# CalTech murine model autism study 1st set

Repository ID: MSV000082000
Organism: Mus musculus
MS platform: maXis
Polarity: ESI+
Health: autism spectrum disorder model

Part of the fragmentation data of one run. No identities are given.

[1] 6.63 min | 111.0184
{"moz": [111.0159, 99.0133, 97.0122, 96.0062, 93.0013, 88.0029, 87.0027, 82.9938, 79.0046, 77.9963], "int": [17, 43, 12, 52, 12, 16, 100, 8, 11, 40]}

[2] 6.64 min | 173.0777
{"moz": [173.0765, 167.9979, 154.9628, 150.9673, 149.9397, 145.1032, 144.0287, 143.9942, 141.9584, 140.9378, 132.9540, 132.0015, 131.9261, 130.9277, 128.0445, 127.9829, 112.0371], "int": [100, 2, 5, 4, 19, 3, 4, 5, 5, 3, 6, 10, 21, 4, 4, 5, 5]}

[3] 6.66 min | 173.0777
{"moz": [173.0766, 168.9644, 155.9692, 152.0451, 150.0148, 149.9418, 146.9873, 142.9499, 133.9273, 131.9984, 131.9265, 131.0010, 125.9504, 115.0420, 90.9021], "int": [100, 7, 16, 7, 14, 25, 6, 7, 5, 13, 12, 7, 7, 5, 11]}

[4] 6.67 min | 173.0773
{"moz": [173.0776, 164.0453, 163.9721, 156.0504, 155.1109, 154.9763, 151.9344, 150.0117, 149.9392, 149.0199, 133.9173, 133.0048, 132.8938, 132.1060, 132.0020, 131.9314, 128.0673, 125.9872, 110.9744], "int": [100, 6, 6, 7, 7, 4, 4, 9, 16, 4, 7, 4, 3, 5, 13, 4, 6, 10, 8]}

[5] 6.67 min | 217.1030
{"moz": [217.1031, 210.8488, 201.0194, 198.1555, 194.0302, 192.9625, 191.9709, 191.0180, 186.0743, 185.0223, 176.9696, 176.9491, 176.9278, 174.9569, 159.0112, 158.0140, 151.9359, 148.9138, 140.9975, 140.0008, 134.8815, 133.9603, 133.9237, 132.9570, 103.0051, 98.9787, 80.9454], "int": [100, 5, 7, 8, 8, 5, 8, 8, 8, 11, 5, 6, 5, 6, 7, 7, 8, 8, 6, 15, 6, 7, 8, 9, 8, 13, 6]}

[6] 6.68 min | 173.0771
{"moz": [173.0771, 161.0478, 151.9451, 151.0169, 150.0139, 149.9437, 149.9183, 134.9578, 132.0007, 131.9241, 130.9707, 113.0542, 87.0447], "int": [100, 10, 6, 3, 13, 4, 7, 4, 12, 21, 8, 4, 10]}

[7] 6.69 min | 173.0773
{"moz": [173.0769, 170.9642, 167.9520, 167.9059, 161.0593, 156.9901, 155.9723, 154.0563, 150.0154, 149.9343, 146.0281, 144.0303, 140.9512, 138.9602, 134.0106, 132.0021, 131.9297, 130.9319, 123.0640, 89.0577], "int": [100, 7, 6, 8, 6, 6, 7, 10, 5, 14, 7, 6, 7, 6, 7, 16, 24, 15, 7, 10]}

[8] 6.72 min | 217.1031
{"moz": [217.1044, 214.9905, 212.9894, 210.0168, 207.0416, 204.0620, 193.8898, 192.0225, 191.9913, 184.9828, 177.0130, 176.9646, 176.9424, 176.0210, 175.9083, 174.9875, 173.0947, 158.0115, 156.9755, 140.0017, 136.9221, 134.9272, 133.9652, 133.9337, 121.0140, 87.0430, 84.9570, 74.9262], "int": [100, 10, 7, 8, 9, 8, 10, 7, 6, 6, 7, 9, 9, 7, 12, 6, 6, 11, 11, 6, 6, 9, 10, 24, 12, 9, 9, 8]}

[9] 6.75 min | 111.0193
{"moz": [109.0303, 106.0143, 105.0148, 100.0138, 99.9495, 99.0117, 97.0300, 97.0018, 96.0094, 93.0451, 90.9451, 88.9523, 88.0007, 87.0031, 79.0173, 77.9973], "int": [10, 16, 14, 15, 9, 43, 15, 14, 21, 12, 17, 11, 13, 100, 43, 35]}

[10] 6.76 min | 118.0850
{"moz": [118.0839, 98.9909, 98.9751], "int": [100, 8, 7]}

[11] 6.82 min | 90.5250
{"moz": [88.0224, 87.0028, 82.9945, 79.0174, 78.9969, 77.9985], "int": [21, 100, 14, 18, 10, 16]}

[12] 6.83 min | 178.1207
{"moz": [178.1197, 176.0113, 162.0324, 158.9959, 157.0214, 151.9570, 151.0762, 136.9181, 136.0864, 119.0504, 98.9729, 97.9880, 92.9420, 91.0508], "int": [100, 11, 11, 17, 8, 9, 10, 5, 8, 37, 7, 6, 7, 11]}

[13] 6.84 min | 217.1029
{"moz": [217.1052, 193.0182, 191.9747, 182.9495, 177.9996, 177.9743, 176.9996, 176.0130, 175.9867, 173.9897, 162.8721, 155.9673, 152.9653, 152.9366, 146.0823, 137.9609, 136.9203, 135.9297, 134.8780, 133.9694, 133.9234, 132.9559, 113.0678, 98.9734, 80.9414, 77.0146], "int": [100, 9, 8, 4, 10, 7, 7, 8, 8, 9, 3, 6, 6, 5, 6, 5, 7, 8, 6, 9, 9, 8, 7, 6, 6, 7]}

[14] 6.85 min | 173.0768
{"moz": [173.0781, 160.0958, 159.9508, 155.9715, 151.9396, 150.0150, 149.9401, 139.0155, 131.9287, 130.0603, 88.0064], "int": [100, 8, 9, 7, 7, 10, 13, 11, 13, 6, 6]}

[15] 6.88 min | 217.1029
{"moz": [217.1036, 193.9624, 193.9182, 192.9924, 177.0091, 176.0931, 174.9543, 158.0116, 153.9768, 152.8964, 150.9706, 146.9919, 146.0207, 140.9949, 140.0015, 133.9585, 133.9298, 113.9617, 97.9915], "int": [100, 5, 5, 5, 5, 8, 11, 6, 6, 6, 7, 7, 6, 8, 9, 6, 9, 6, 6]}

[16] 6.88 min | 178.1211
{"moz": [170.0532, 140.9968, 119.0473, 97.9876], "int": [28, 38, 100, 19]}

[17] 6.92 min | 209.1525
{"moz": [209.1536, 206.1046, 205.1218, 197.0831, 193.1395, 192.1150, 188.0839, 182.9582, 176.1145, 176.0786, 167.0728, 166.9810, 156.0924, 153.0903, 151.0765, 150.9321, 150.0627, 143.9821, 125.9859, 84.9590], "int": [100, 7, 10, 6, 7, 9, 7, 6, 9, 17, 9, 10, 10, 14, 10, 6, 7, 8, 27, 34]}

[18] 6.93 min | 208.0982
{"moz": [205.1277, 204.1184, 197.0732, 194.0853, 193.1256, 190.0699, 185.0772, 185.0242, 184.9778, 169.0949, 168.9612, 163.1042, 154.0730, 151.0926, 143.9938, 141.0685, 137.9642, 135.9646, 129.0515, 126.9906, 125.9839, 111.9825, 105.0672, 85.0615, 84.9609], "int": [21, 91, 29, 21, 26, 25, 49, 29, 34, 38, 30, 21, 31, 28, 40, 43, 21, 27, 26, 27, 100, 21, 20, 29, 42]}

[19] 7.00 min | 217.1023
{"moz": [217.1026, 196.0969, 194.9817, 176.9565, 176.0160, 174.9730, 174.9460, 155.0912, 153.9384, 140.1024, 135.9216, 133.9265, 98.9746], "int": [100, 10, 7, 5, 8, 11, 5, 8, 6, 8, 15, 3, 13]}

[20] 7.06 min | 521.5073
{"moz": [511.0051, 507.4944, 498.4880, 491.9291, 481.1263, 470.0967, 444.9552, 435.2490, 427.9856, 424.7178, 423.0424, 409.1160, 407.0710, 370.9263, 369.9457, 362.9638, 362.8033, 351.1104, 349.0669, 324.1428, 291.0894, 275.9619, 269.9307, 266.0686, 259.1051, 185.9427, 136.0591, 123.1169], "int": [14, 19, 100, 10, 13, 18, 12, 11, 13, 12, 11, 12, 14, 18, 15, 12, 16, 13, 13, 14, 10, 14, 11, 11, 11, 12, 9, 11]}

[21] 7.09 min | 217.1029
{"moz": [217.1011, 210.0078, 197.9534, 193.9470, 191.9995, 191.0712, 185.0604, 176.9509, 176.9069, 174.9716, 158.9184, 158.0127, 155.8773, 155.0518, 152.9714, 150.9630, 143.9548, 139.9968, 133.9281, 132.9586, 130.9969, 128.9841, 100.0746, 98.9755], "int": [100, 13, 6, 6, 7, 8, 10, 8, 7, 13, 8, 6, 6, 11, 9, 9, 8, 4, 18, 9, 12, 9, 6, 11]}

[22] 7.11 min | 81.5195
{"moz": [79.0168, 78.8117], "int": [100, 10]}

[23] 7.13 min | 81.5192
{"moz": [79.0173, 77.5167, 76.5140], "int": [100, 7, 9]}

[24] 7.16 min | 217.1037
{"moz": [217.1017, 209.9817, 206.0997, 204.0526, 195.0220, 181.1226, 174.9527, 174.9262, 169.0288, 168.9837, 157.9914, 151.9785, 147.1031, 139.9982, 136.0236, 133.9261, 132.9575, 131.9479, 130.9999, 129.9368, 80.9477, 76.0715], "int": [100, 6, 4, 12, 7, 4, 5, 3, 4, 3, 5, 4, 4, 18, 4, 7, 2, 4, 4, 4, 6, 4]}

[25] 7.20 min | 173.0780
{"moz": [173.0769, 167.0081, 154.9638, 150.0128, 149.9573, 149.9393, 132.9545, 131.9305, 131.0085, 127.9859, 120.0185, 97.9897], "int": [100, 10, 7, 9, 7, 10, 4, 5, 7, 12, 9, 5]}

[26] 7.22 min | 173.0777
{"moz": [173.0774, 150.9646, 149.9570, 149.9390, 144.0873, 133.9244, 132.9993, 132.9506, 132.0009, 131.9290, 130.9933, 111.1213, 89.9049], "int": [100, 10, 11, 8, 7, 8, 5, 10, 10, 13, 10, 12, 15]}

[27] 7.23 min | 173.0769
{"moz": [173.0777, 160.9753, 155.1067, 149.9382, 142.9572, 136.9281, 133.9220, 131.9458, 131.9264, 130.0605, 129.0471, 125.9868, 121.0045, 108.9145], "int": [100, 7, 7, 10, 5, 9, 5, 5, 17, 17, 8, 7, 8, 4]}

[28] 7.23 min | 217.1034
{"moz": [217.1032, 212.0034, 199.1374, 194.9815, 194.9085, 181.0745, 178.9699, 177.0049, 176.9748, 175.9787, 169.0177, 158.0123, 156.9701, 140.9951, 134.9657, 134.9530, 133.9300, 118.0715, 112.9518, 98.9757, 95.0120, 86.1177, 74.9308], "int": [100, 3, 6, 10, 4, 7, 3, 6, 8, 4, 4, 12, 3, 4, 7, 7, 4, 3, 5, 10, 7, 7, 2]}

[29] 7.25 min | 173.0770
{"moz": [173.0760, 171.0429, 170.0494, 167.9674, 162.8127, 157.0271, 150.0044, 149.9399, 132.0045, 131.9290, 131.9081, 130.9912, 127.0301, 125.9654, 119.0793, 100.9892], "int": [100, 9, 11, 7, 15, 12, 11, 25, 11, 6, 11, 11, 11, 11, 13, 9]}

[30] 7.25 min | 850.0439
{"moz": [850.0433, 823.0173, 809.0016, 808.8395, 807.9998, 807.8281, 789.8967, 756.9389, 749.0689, 675.9731, 635.9646, 602.5968, 583.9749, 524.9654, 523.9583, 512.1729, 467.2886, 462.0004, 411.9462, 382.2366, 361.1521, 328.1964, 248.9492, 243.1485, 235.1278, 230.0794, 218.1094, 186.0811], "int": [41, 4, 15, 5, 100, 5, 4, 10, 5, 10, 7, 5, 6, 4, 5, 5, 4, 6, 5, 4, 5, 4, 4, 5, 4, 5, 4, 5]}

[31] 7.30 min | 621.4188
{"moz": [621.4202, 601.7775, 589.5347, 571.9611, 564.9310, 564.2151, 559.9029, 548.9604, 548.0747, 542.9070, 540.6021, 539.9963, 506.7063, 460.0028, 453.8804, 450.1994, 424.6582, 414.7820, 413.9135, 397.0566, 354.0779, 316.9224, 310.0850, 307.0029, 268.8951, 245.9378, 227.9890, 204.1012], "int": [100, 9, 10, 9, 9, 8, 11, 9, 8, 10, 8, 8, 10, 9, 9, 9, 7, 9, 9, 9, 12, 9, 9, 10, 8, 12, 7, 9]}

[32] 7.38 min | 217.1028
{"moz": [217.1034, 207.0954, 193.0077, 192.9804, 184.0710, 177.0125, 176.9829, 176.9573, 174.9592, 174.9407, 173.9938, 172.9886, 171.0264, 159.0103, 155.9691, 141.0028, 134.9708, 133.9112, 133.8782, 132.9473, 127.1129, 122.0699, 115.0378, 113.8517, 100.0182, 81.0613, 80.9461], "int": [100, 11, 6, 8, 9, 8, 11, 10, 10, 6, 5, 11, 8, 9, 6, 6, 7, 6, 6, 7, 12, 5, 8, 10, 8, 8, 7]}

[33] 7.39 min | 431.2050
{"moz": [398.9783, 392.0447, 388.9220, 387.1240, 385.3887, 380.1821, 369.1756, 363.7561, 307.0913, 301.0261, 297.1357, 279.1177, 279.0903, 270.1638, 254.2578, 236.9231, 219.0482, 194.9695, 190.9707, 188.9787, 165.9671, 147.0620, 134.0662, 133.0626, 129.0524, 114.9798, 112.0903, 95.0838], "int": [12, 15, 12, 12, 16, 11, 11, 12, 11, 13, 43, 11, 17, 14, 17, 15, 12, 12, 16, 13, 14, 15, 11, 100, 11, 12, 15, 11]}

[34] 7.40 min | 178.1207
{"moz": [178.1224, 155.9757, 149.0630, 140.9491, 136.9272, 136.8745, 119.0458, 115.9776, 105.0015, 85.9506], "int": [100, 8, 8, 9, 9, 10, 23, 9, 8, 7]}

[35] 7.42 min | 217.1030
{"moz": [217.1020, 200.1985, 198.1542, 194.9772, 194.0246, 193.9729, 192.9697, 177.0027, 175.9782, 174.9494, 158.0002, 156.9776, 153.0251, 151.1670, 151.1511, 150.9738, 145.0996, 142.9547, 139.9980, 137.0373, 134.8827, 133.9312, 130.9980, 111.1152, 109.1020, 98.9723, 88.9525, 80.9466], "int": [100, 7, 8, 7, 6, 10, 5, 6, 9, 7, 8, 8, 7, 5, 7, 7, 6, 5, 6, 3, 5, 7, 6, 8, 7, 5, 9, 6]}

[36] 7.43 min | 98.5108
{"moz": [97.0089, 96.0087, 88.0057, 78.9989], "int": [100, 97, 87, 91]}

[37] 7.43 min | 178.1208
{"moz": [178.1213, 162.0756, 162.0403, 161.0275, 159.0048, 157.0737, 156.0465, 154.0147, 149.0589, 139.0296, 135.9633, 135.9217, 132.0662, 127.0221, 126.9638, 126.0226, 119.0437, 112.9062, 98.9751, 97.9890, 84.9602], "int": [100, 5, 5, 5, 4, 5, 7, 4, 8, 7, 4, 3, 8, 4, 3, 7, 15, 4, 6, 5, 4]}

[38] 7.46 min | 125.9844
{"moz": [116.9648, 115.9627, 115.0277, 115.0086, 114.0167, 110.9769, 103.9448, 102.0072, 84.9590], "int": [23, 88, 99, 45, 35, 48, 30, 22, 100]}

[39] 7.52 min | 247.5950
{"moz": [245.0935, 237.0872, 236.0876, 227.0827, 224.0201, 212.1435, 205.0732, 200.1510, 196.9709, 182.0724, 181.0735, 179.0585, 178.0548, 170.0585, 169.0482, 160.0429, 156.0445, 152.0606, 144.0455, 142.0426, 140.0322, 135.0800, 133.0457, 128.9863, 125.0858, 114.0313, 84.9559, 81.0305], "int": [87, 8, 100, 23, 6, 6, 6, 7, 5, 6, 7, 7, 18, 6, 21, 12, 5, 7, 8, 5, 6, 32, 7, 8, 7, 5, 5, 7]}

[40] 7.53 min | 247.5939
{"moz": [245.0919, 238.1914, 236.0891, 236.0454, 227.9371, 227.0842, 226.0209, 207.0197, 205.1581, 203.2584, 194.9769, 194.1313, 189.0077, 185.1260, 178.9669, 178.0613, 176.9877, 169.0520, 164.9382, 154.9989, 149.9856, 144.9905, 143.0054, 136.9901, 136.0820, 135.0834, 116.9819, 115.9975], "int": [100, 17, 78, 14, 19, 33, 15, 9, 9, 10, 10, 11, 15, 12, 12, 14, 13, 71, 11, 9, 15, 12, 10, 10, 14, 17, 15, 14]}

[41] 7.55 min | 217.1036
{"moz": [217.1046, 214.0143, 212.9901, 204.1131, 193.9161, 184.0848, 183.0777, 176.9767, 176.9592, 175.9529, 174.9928, 174.9531, 173.9704, 160.0136, 159.0053, 158.0153, 156.9751, 155.9783, 153.9377, 140.0005, 135.9284, 134.8920, 133.9253, 116.9852, 105.0366, 98.9742, 92.9011, 77.0365], "int": [100, 5, 4, 7, 5, 5, 7, 5, 6, 5, 4, 4, 4, 11, 11, 7, 5, 8, 6, 9, 4, 5, 8, 6, 5, 4, 8, 5]}

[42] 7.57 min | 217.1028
{"moz": [217.1034, 215.0830, 209.0162, 206.0079, 199.1108, 195.0110, 194.9822, 177.9531, 176.9702, 174.9837, 174.9511, 165.0034, 158.0150, 152.9686, 146.9927, 139.9971, 137.0880, 135.9265, 131.0810, 98.9720], "int": [100, 6, 10, 13, 6, 6, 7, 5, 3, 5, 7, 11, 6, 9, 5, 13, 6, 10, 8, 14]}

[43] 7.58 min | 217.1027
{"moz": [217.1035, 194.9814, 193.0758, 192.9936, 177.0089, 176.9512, 174.9586, 174.1073, 160.9869, 152.9681, 152.9342, 151.9386, 141.9684, 136.9297, 135.9217, 135.9062, 134.8876, 133.9278, 123.8940, 116.9816, 102.9673, 82.9428, 81.0315], "int": [100, 3, 4, 12, 10, 14, 10, 6, 4, 10, 4, 5, 2, 5, 4, 4, 4, 3, 4, 5, 3, 4, 2]}

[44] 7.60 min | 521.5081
{"moz": [519.1384, 510.5059, 507.5396, 507.4949, 498.9869, 498.4951, 498.2637, 497.6720, 497.0041, 490.1627, 489.5079, 465.4331, 462.2213, 437.7467, 428.0475, 423.9784, 403.2882, 386.4736, 354.2807, 351.9282, 346.0400, 329.9072, 312.8631, 310.8758, 297.1488, 276.8188, 185.0717, 168.1338], "int": [10, 15, 18, 83, 29, 100, 16, 11, 12, 12, 23, 14, 10, 16, 11, 16, 11, 13, 12, 12, 16, 12, 14, 11, 13, 10, 12, 14]}

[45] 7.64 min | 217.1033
{"moz": [217.1019, 210.9904, 210.0097, 207.0184, 204.9890, 194.9960, 193.9781, 193.0171, 192.9605, 180.0671, 179.0472, 176.9501, 170.9777, 159.9415, 158.0096, 156.9612, 154.9308, 149.0081, 144.9551, 143.0829, 142.1200, 142.0162, 135.9251, 134.0082, 133.9291, 115.9587, 111.1089, 98.9767], "int": [100, 3, 5, 4, 5, 11, 6, 3, 4, 5, 4, 10, 3, 3, 10, 3, 3, 4, 4, 4, 5, 5, 7, 6, 10, 3, 3, 5]}

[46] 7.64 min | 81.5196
{"moz": [79.0180, 76.5106], "int": [100, 8]}

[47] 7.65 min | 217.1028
{"moz": [217.1037, 213.0040, 194.9778, 192.9763, 187.0605, 182.9557, 177.0033, 176.9561, 175.9504, 174.9630, 159.0038, 156.0026, 143.0511, 140.0008, 135.9236, 133.9577, 133.9246, 115.9969, 111.1144, 92.9056], "int": [100, 7, 6, 9, 10, 11, 9, 14, 6, 6, 7, 10, 7, 8, 8, 4, 20, 7, 9, 4]}

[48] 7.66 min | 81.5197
{"moz": [79.0172, 76.5150], "int": [100, 37]}

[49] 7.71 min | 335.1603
{"moz": [333.3336, 333.2380, 333.2001, 333.1368, 331.3034, 324.8951, 317.2764, 313.0928, 311.0637, 302.8508, 293.1271, 276.8887, 273.0120, 272.0383, 271.8607, 269.0440, 266.0098, 261.8334, 261.0429, 249.0938, 244.9928, 238.9004, 222.8988, 207.0520, 193.0877, 185.9845, 184.9853, 89.0594], "int": [66, 61, 78, 41, 51, 56, 44, 56, 100, 59, 56, 95, 54, 59, 56, 46, 59, 41, 56, 41, 49, 66, 85, 59, 54, 39, 56, 44]}

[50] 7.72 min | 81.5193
{"moz": [79.5183, 79.0160, 76.7607, 76.5138, 76.3686], "int": [9, 100, 6, 16, 9]}

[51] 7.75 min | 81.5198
{"moz": [79.0178, 78.3571, 76.5130], "int": [100, 6, 59]}
